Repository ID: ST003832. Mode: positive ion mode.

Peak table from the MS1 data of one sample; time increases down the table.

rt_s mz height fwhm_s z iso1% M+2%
127 343.295 1.0e5 34 - - -
127 221.065 1.0e5 26 - - -
127 216.196 1.0e5 28 - - -
127 269.186 9.0e4 38 - - -
127 220.133 8.4e4 26 - - -
127 388.254 7.6e4 37 - - -
127 311.232 7.4e4 27 - - -
129 357.087 3.1e5 31 1 17 -
129 163.133 1.1e5 50 - - -
129 373.061 9.5e4 24 - - -
129 344.227 8.2e4 25 - - -
129 200.165 7.2e4 41 - - -
129 300.289 5.2e4 18 - - -
129 128.071 4.6e4 12 - - -
129 161.107 4.2e4 49 - - -
130 225.196 1.3e5 23 - - -
130 309.126 1.1e5 21 - - -
130 484.147 1.1e5 26 - - -
130 183.102 5.8e4 41 - - -
130 197.056 5.2e4 32 - - -
132 212.165 1.8e5 29 - - -
132 193.144 1.8e5 29 - - -
132 180.102 1.1e5 25 - - -
132 239.212 9.1e4 20 - - -
132 499.145 7.1e4 28 - - -
132 257.113 6.8e4 25 - - -
132 247.088 6.4e4 26 - - -
134 251.175 4.6e5 25 - - -
134 230.175 1.2e5 20 - - -
134 517.169 5.9e4 26 - - -
134 219.050 4.8e4 11 - - -
135 310.249 4.7e5 28 1 19 -
135 151.050 8.8e4 23 - - -
135 505.097 7.3e4 28 - - -
135 213.051 6.3e4 28 - - -
135 237.160 5.7e4 29 - - -
135 239.175 5.1e4 28 - - -
135 223.154 4.5e4 11 - - -
137 500.142 2.5e5 25 1 15 -
137 148.061 7.7e4 31 - - -
137 219.113 4.2e4 26 - - -
138 218.066 2.1e5 31 - - -
138 221.170 1.5e5 34 - - -
138 461.050 1.1e5 20 - - -
138 445.055 8.5e4 15 - - -
138 252.179 8.3e4 28 - - -
138 125.090 5.2e4 89 - - -
140 183.077 4.7e5 23 - - -
140 457.147 3.0e5 17 1 18 -
140 302.196 1.8e5 18 - - -
140 600.241 1.1e5 41 - - -
140 198.149 1.0e5 25 - - -
140 196.097 8.9e4 34 - - -
140 510.162 6.9e4 25 - - -
140 283.175 5.6e4 41 - - -
140 267.170 5.5e4 35 - - -
140 441.332 5.1e4 28 - - -
140 219.057 5.1e4 6 - - -
140 238.083 4.6e4 17 - - -
140 527.079 4.3e4 14 - - -
140 158.118 4.2e4 35 - - -
141 601.237 4.7e5 44 - - -
141 523.205 3.3e5 15 1 23 -
141 451.063 3.0e5 32 1 21 -
141 192.160 2.5e5 25 - - -
141 428.084 2.3e5 18 - - -
141 465.152 2.1e5 17 - - -
141 467.058 2.0e5 18 - - -
141 256.175 1.8e5 35 - - -
141 444.079 1.8e5 17 - - -
141 539.201 1.3e5 18 - - -
141 456.151 9.6e4 15 - - -
141 183.149 9.3e4 25 - - -
141 462.102 8.0e4 17 - - -
141 526.159 7.8e4 18 - - -
141 241.191 5.9e4 20 - - -
141 224.128 5.7e4 85 - - -
141 143.034 5.6e4 29 - - -
141 464.156 5.4e4 14 - - -
141 599.187 5.1e4 11 - - -
141 466.061 5.0e4 14 - - -
141 556.168 4.9e4 49 - - -
143 185.056 4.3e5 28 - - -
143 254.087 2.9e5 25 - - -
143 244.081 2.7e5 20 - - -
143 400.243 1.5e5 40 - - -
143 215.055 1.3e5 22 - - -
143 197.045 1.1e5 22 - - -
143 276.071 1.1e5 18 - - -
143 227.066 1.1e5 20 - - -
143 243.047 9.6e4 15 - - -
143 467.037 8.9e4 17 - - -
143 248.170 8.5e4 287 - - -
143 522.210 8.4e4 17 - - -
143 450.067 8.1e4 17 - - -
143 543.184 7.8e4 47 - - -
143 481.147 7.6e4 17 - - -
143 483.031 6.8e4 17 - - -
143 177.112 6.0e4 34 - - -
143 216.159 5.2e4 12 - - -
143 171.040 4.5e4 6 - - -
144 139.123 8.9e4 25 - - -
144 313.114 6.5e4 17 - - -
144 374.119 5.0e4 20 - - -
146 272.087 3.4e5 29 1 11 19
146 123.040 5.6e4 55 - - -
146 228.123 5.4e4 43 - - -
146 227.103 5.3e4 20 - - -
146 222.087 4.6e4 17 - - -
147 212.149 2.2e5 29 - - -
147 213.087 7.8e4 43 - - -
147 172.097 5.3e4 40 - - -
147 126.074 4.2e4 51 - - -
149 198.087 2.7e5 29 - - -
149 114.091 2.4e5 25 - - -
149 175.071 1.4e5 15 - - -
149 167.045 4.9e4 31 - - -
149 528.180 4.7e4 14 - - -
149 128.954 4.3e4 15 - - -
150 138.092 2.1e5 35 - - -
150 239.066 1.6e5 20 - - -
150 602.240 1.2e5 44 - - -
150 174.113 6.0e4 38 - - -
150 360.151 5.9e4 15 - - -
150 121.076 4.4e4 9 - - -
150 270.097 4.3e4 14 - - -
152 501.161 4.4e5 47 - - -
152 503.161 3.3e5 49 1 25 -
152 169.134 3.0e5 32 - - -
152 221.053 8.9e4 18 - - -
152 496.127 8.9e4 52 - - -
152 271.111 8.0e4 31 - - -
152 569.211 7.1e4 41 - - -
152 428.130 6.3e4 31 - - -
152 222.052 5.0e4 17 - - -
152 677.217 4.8e4 18 - - -
152 211.144 4.7e4 14 - - -
152 188.128 4.4e4 18 - - -
152 606.131 4.3e4 12 - - -
152 271.056 4.3e4 14 - - -
153 452.120 3.8e5 75 - - -
153 545.069 1.6e5 46 1 25 -
153 139.087 1.5e5 32 - - -
153 217.082 6.8e4 21 - - -
153 115.050 6.4e4 93 - - -
153 324.079 5.4e4 18 - - -
153 495.131 5.3e4 29 - - -
153 234.061 5.0e4 14 - - -
153 181.061 4.7e4 18 - - -
155 528.099 1.9e5 52 - - -
155 508.117 1.3e5 43 - - -
155 451.124 1.1e5 38 - - -
155 610.175 8.2e4 49 - - -
155 199.144 8.1e4 40 - - -
155 574.105 5.9e4 50 - - -
155 198.053 5.5e4 11 - - -
155 248.076 4.6e4 35 - - -
155 228.232 4.4e4 24 - - -
155 358.076 4.4e4 12 - - -
157 181.026 1.2e5 26 - - -
157 287.087 9.6e4 37 - - -
157 230.066 8.7e4 34 - - -
157 93.021 4.8e4 84 - - -
158 258.108 1.5e5 34 - - -
160 223.092 2.5e5 35 - - -
160 506.116 1.6e5 46 - - -
160 95.024 1.5e5 29 - - -
160 183.113 7.3e4 43 - - -
160 453.124 7.0e4 75 - - -
160 544.072 5.7e4 32 - - -
160 341.170 5.2e4 24 - - -
161 168.123 4.8e5 32 - - -
161 524.140 3.3e5 55 1 21 -
161 472.135 2.4e5 67 - - -
161 518.188 1.7e5 32 - - -
161 89.060 9.0e4 32 - - -
161 133.086 8.8e4 37 - - -
161 332.331 8.0e4 61 - - -
161 487.159 7.9e4 37 - - -
161 113.035 6.8e4 27 - - -
161 396.113 6.5e4 35 - - -
161 469.120 6.0e4 43 - - -
163 474.090 3.2e5 96 - - -
163 228.087 1.2e5 34 - - -
163 100.076 1.1e5 44 - - -
163 457.076 7.9e4 60 - - -
163 174.040 7.8e4 35 - - -
163 244.022 7.1e4 34 - - -
163 156.138 6.5e4 66 - - -
163 537.166 5.7e4 73 - - -
163 116.071 4.6e4 8 - - -
163 257.149 4.2e4 66 - - -
164 110.024 3.3e5 44 - - -
164 104.034 9.2e4 41 - - -
164 487.130 6.4e4 34 - - -
164 143.045 5.6e4 23 - - -
164 385.273 5.3e4 18 - - -
164 303.082 5.3e4 29 - - -
164 155.118 4.8e4 20 - - -
164 423.054 4.5e4 17 - - -
